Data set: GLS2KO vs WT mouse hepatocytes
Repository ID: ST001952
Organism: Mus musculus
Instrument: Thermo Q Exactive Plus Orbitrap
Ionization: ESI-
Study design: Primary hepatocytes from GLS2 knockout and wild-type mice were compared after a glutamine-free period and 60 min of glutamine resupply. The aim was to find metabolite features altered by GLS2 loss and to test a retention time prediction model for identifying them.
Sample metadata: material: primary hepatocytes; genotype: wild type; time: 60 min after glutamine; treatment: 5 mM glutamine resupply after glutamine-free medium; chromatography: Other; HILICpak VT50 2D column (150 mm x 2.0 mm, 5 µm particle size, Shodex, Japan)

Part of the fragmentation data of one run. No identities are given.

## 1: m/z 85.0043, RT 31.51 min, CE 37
(85.004 10000)
(56.837 537)
(65.207 489)
(62.087 463)

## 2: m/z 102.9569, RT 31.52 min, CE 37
(59.014 10000)
(57.034 2301)
(60.017 1722)
(94.912 1605)

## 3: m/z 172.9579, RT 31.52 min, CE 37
(75.009 10000)
(154.948 2776)
(141.998 308)
(146.126 281)

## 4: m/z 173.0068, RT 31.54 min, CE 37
(75.009 10000)
(154.948 3022)
(72.993 265)
(56.936 242)
(52.072 239)

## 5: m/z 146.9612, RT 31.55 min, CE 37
(52.123 10000)
(113.284 9604)
(119.395 9062)
(93.464 8936)
(61.611 8916)
(89.081 8804)
(104.568 8794)
(143.150 8560)
(144.587 7900)

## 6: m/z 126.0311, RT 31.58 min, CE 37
(126.031 10000)
(72.836 7246)
(123.091 7065)
(94.655 6694)
(53.442 6572)
(52.024 6182)
(94.311 6182)
(58.638 6055)

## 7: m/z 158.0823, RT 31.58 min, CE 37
(77.505 10000)
(158.084 9087)
(100.070 8662)

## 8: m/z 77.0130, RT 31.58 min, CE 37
(77.013 10000)
(53.862 5547)

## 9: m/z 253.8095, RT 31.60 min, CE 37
(126.905 10000)
(253.810 5010)
(70.030 789)
(54.014 658)
(154.000 639)

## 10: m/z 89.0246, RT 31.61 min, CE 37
(89.025 10000)
(72.795 1742)
(54.625 1527)
(52.716 1523)
(52.096 1431)

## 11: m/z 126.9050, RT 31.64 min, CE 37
(126.905 10000)

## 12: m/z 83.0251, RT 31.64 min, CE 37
(83.025 10000)
(72.288 1588)

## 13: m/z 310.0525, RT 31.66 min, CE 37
(102.056 10000)
(174.078 5083)
(126.905 3540)
(170.044 3474)

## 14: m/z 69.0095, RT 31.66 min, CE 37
(69.009 10000)
(57.740 1633)
(51.324 1426)
(57.295 1411)
(54.628 1400)

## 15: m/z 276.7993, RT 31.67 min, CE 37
(126.905 10000)
(276.800 7646)

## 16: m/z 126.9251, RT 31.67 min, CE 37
(126.905 10000)
(127.049 57)

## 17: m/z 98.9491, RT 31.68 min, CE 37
(98.949 10000)
(82.954 466)

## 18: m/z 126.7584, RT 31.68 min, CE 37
(126.905 10000)
(127.051 69)

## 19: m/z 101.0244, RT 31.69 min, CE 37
(84.951 10000)

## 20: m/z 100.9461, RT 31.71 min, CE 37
(100.946 10000)
(84.951 563)
(72.411 121)
(98.135 74)

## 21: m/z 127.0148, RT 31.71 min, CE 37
(126.905 10000)

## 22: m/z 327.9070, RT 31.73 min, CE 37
(126.905 10000)
(115.683 507)
(296.138 442)
(250.446 437)
(171.411 433)
(116.600 418)
(84.322 399)
(62.883 392)
(84.007 366)

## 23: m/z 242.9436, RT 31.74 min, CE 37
(174.956 10000)
(146.961 7578)
(118.966 2321)
(76.925 342)

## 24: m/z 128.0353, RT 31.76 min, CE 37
(128.036 10000)
(72.571 4358)
(86.394 2637)
(57.735 2213)
(56.919 2098)

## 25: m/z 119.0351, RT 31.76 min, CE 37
(119.036 10000)
(72.993 7744)

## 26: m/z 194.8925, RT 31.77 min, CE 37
(126.905 10000)
(194.893 377)

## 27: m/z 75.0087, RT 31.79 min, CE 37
(75.009 10000)
(72.993 709)
(71.258 263)

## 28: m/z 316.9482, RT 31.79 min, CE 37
(126.905 10000)
(112.986 4750)
(111.979 308)

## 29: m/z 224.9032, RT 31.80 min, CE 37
(126.905 10000)
(224.904 210)

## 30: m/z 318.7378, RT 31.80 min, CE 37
(318.738 10000)
(126.905 2292)
(56.051 135)

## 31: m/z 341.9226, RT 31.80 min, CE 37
(126.905 10000)
(241.431 820)
(152.947 731)
(161.763 687)
(57.458 665)
(111.470 663)
(51.416 657)
(145.470 586)

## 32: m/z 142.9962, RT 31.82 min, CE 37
(75.009 10000)
(72.418 892)
(129.872 487)
(129.460 475)
(82.656 451)
(114.988 449)
(72.274 447)
(54.766 401)

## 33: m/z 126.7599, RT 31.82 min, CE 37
(126.905 10000)

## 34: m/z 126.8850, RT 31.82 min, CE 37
(126.905 10000)
(127.050 62)

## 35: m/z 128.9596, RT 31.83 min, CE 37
(124.635 10000)
(72.988 8657)
(71.732 8169)
(117.208 8110)
(62.989 7373)
(58.121 7188)
(57.495 7061)

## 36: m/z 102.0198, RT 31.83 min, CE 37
(53.726 10000)
(54.087 8999)

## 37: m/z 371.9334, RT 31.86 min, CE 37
(126.905 10000)
(72.286 345)
(72.290 312)
(90.717 294)
(150.782 289)
(298.395 282)
(62.791 279)
(61.488 258)
(148.903 257)
(58.117 234)
(194.460 231)

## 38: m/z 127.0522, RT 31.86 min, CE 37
(126.905 10000)

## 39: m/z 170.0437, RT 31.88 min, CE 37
(102.056 10000)
(115.890 630)
(84.978 562)
(112.843 510)
(53.028 498)

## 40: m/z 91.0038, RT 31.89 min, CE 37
(72.560 10000)
(64.894 6089)
(77.511 5684)
(65.613 5474)
(50.876 4910)

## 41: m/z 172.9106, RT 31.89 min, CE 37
(75.009 10000)
(154.948 3154)
(89.891 288)
(140.989 245)
(111.886 226)

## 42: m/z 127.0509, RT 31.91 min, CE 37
(126.905 10000)

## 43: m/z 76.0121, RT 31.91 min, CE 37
(76.012 10000)

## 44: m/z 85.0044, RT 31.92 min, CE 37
(85.004 10000)
(72.034 1898)
(56.046 576)

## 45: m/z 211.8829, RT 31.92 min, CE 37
(126.905 10000)
(211.884 703)
(151.846 395)
(120.895 382)

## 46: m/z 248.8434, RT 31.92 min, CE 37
(98.949 10000)
(112.986 9067)
(248.843 2183)
(126.905 1254)
(70.964 489)
(70.067 475)
(69.945 473)

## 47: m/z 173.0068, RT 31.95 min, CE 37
(75.009 10000)
(154.947 3601)
(79.109 246)

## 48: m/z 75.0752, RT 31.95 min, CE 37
(72.993 10000)
(70.975 3139)
(75.074 755)

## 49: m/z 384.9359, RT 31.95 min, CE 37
(112.986 10000)
(61.310 1332)
(75.780 1263)
(50.621 1235)
(55.896 1200)
(98.690 1179)
(67.556 1165)

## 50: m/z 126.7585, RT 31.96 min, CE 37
(126.905 10000)

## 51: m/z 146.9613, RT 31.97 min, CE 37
(76.393 10000)
(105.868 8999)
(53.292 8354)

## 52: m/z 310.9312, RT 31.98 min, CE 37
(174.956 10000)
(146.962 3381)
(118.967 946)
(145.832 600)

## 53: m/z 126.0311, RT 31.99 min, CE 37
(73.309 10000)
(88.192 8550)
(51.487 7393)

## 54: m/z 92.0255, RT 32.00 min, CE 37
(65.015 10000)
(92.025 9438)
(53.361 1460)
(89.939 1449)

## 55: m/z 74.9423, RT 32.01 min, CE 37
(72.993 10000)

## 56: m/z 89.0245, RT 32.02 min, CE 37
(89.025 10000)
(72.559 2336)
(51.853 1202)
(50.429 1068)
(67.699 1046)
(84.540 1035)

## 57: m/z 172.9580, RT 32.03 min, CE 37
(75.009 10000)
(154.947 4404)
(172.958 825)
(160.889 213)

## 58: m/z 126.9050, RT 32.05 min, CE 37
(126.905 10000)

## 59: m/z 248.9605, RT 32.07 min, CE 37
(98.949 10000)
(112.986 8750)
(126.905 1238)
(227.738 607)
(191.914 521)

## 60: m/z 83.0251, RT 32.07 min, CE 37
(83.025 10000)
(74.486 996)

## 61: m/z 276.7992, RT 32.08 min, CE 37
(126.905 10000)
(276.800 7397)
(70.477 918)

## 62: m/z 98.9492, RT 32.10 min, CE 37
(98.949 10000)
(82.954 398)
(70.499 237)

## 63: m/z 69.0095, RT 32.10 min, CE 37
(69.009 10000)
(59.805 1565)
(51.407 1487)

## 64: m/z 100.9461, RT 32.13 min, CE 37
(100.946 10000)
(84.951 252)
(71.976 64)

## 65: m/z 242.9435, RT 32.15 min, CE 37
(174.956 10000)
(146.961 9507)
(70.989 2527)
(118.966 2350)
(70.993 1399)
(52.033 618)
(113.012 555)
(205.018 547)

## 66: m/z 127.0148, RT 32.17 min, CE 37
(126.905 10000)
(126.757 117)
(127.048 99)

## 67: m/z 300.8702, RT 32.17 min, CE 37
(126.905 10000)
(249.639 6250)
(98.023 5493)

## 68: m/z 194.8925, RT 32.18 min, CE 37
(126.905 10000)

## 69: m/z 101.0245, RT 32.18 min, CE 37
(84.951 10000)

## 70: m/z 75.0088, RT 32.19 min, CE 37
(75.009 10000)
(72.993 618)

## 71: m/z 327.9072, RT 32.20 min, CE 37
(126.905 10000)
(102.504 696)
(294.440 695)
(64.121 590)

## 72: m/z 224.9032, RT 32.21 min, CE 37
(126.905 10000)
(224.903 253)
(71.259 238)

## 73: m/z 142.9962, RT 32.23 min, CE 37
(75.009 10000)
(71.250 2871)
(53.778 571)
(93.839 566)
(59.837 505)
(52.712 477)

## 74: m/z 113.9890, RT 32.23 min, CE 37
(109.586 10000)
(71.999 7568)
(60.527 7231)
(85.326 7227)

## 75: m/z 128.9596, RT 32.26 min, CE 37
(72.523 10000)
(55.406 6484)
(60.517 6440)
(93.794 6191)
(69.630 5908)
(126.253 5894)
(59.336 5630)
(64.817 5522)

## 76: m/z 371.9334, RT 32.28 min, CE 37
(126.905 10000)
(72.413 404)
(196.670 381)
(67.183 337)
(296.545 297)
(151.883 290)

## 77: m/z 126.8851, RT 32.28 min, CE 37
(126.905 10000)

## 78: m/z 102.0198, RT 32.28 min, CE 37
(102.020 10000)
(69.995 7704)
(52.917 7441)

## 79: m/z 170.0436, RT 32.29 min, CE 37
(102.056 10000)
(114.951 510)
(100.140 500)
(62.007 443)
(77.025 405)

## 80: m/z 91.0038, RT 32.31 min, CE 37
(72.414 10000)
(86.172 8691)
(77.114 8198)
(86.224 8047)
(54.509 7764)
(72.410 7256)

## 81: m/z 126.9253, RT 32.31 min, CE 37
(126.905 10000)

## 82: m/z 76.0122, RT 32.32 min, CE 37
(76.012 10000)
(57.141 1088)
(72.410 1071)
(72.414 1036)
(60.765 845)
(69.803 836)

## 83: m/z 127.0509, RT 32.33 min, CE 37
(126.905 10000)
(127.051 67)

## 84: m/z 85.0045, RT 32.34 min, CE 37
(85.004 10000)
(72.033 1301)
(72.353 685)
(56.802 567)
(56.681 522)

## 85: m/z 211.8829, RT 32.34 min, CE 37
(126.905 10000)
(211.883 870)
(72.113 690)
(98.436 429)
(149.768 424)
(52.309 410)
(120.750 410)
(65.392 373)
(158.793 362)

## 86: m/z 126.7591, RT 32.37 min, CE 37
(126.905 10000)

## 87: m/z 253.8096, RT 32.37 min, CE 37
(126.905 10000)
(253.810 5610)
(70.974 4480)
(148.282 722)
(67.637 710)
(109.572 704)
(70.119 702)
(216.608 679)
(84.765 627)

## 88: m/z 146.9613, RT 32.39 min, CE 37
(133.813 10000)
(124.170 9658)
(127.214 9404)
(94.023 8721)
(83.180 7959)

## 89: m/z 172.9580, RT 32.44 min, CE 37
(75.009 10000)
(154.948 4260)
(172.957 817)

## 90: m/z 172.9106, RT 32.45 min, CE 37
(75.009 10000)
(154.947 4780)
(66.915 238)

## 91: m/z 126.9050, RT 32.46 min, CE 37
(126.905 10000)
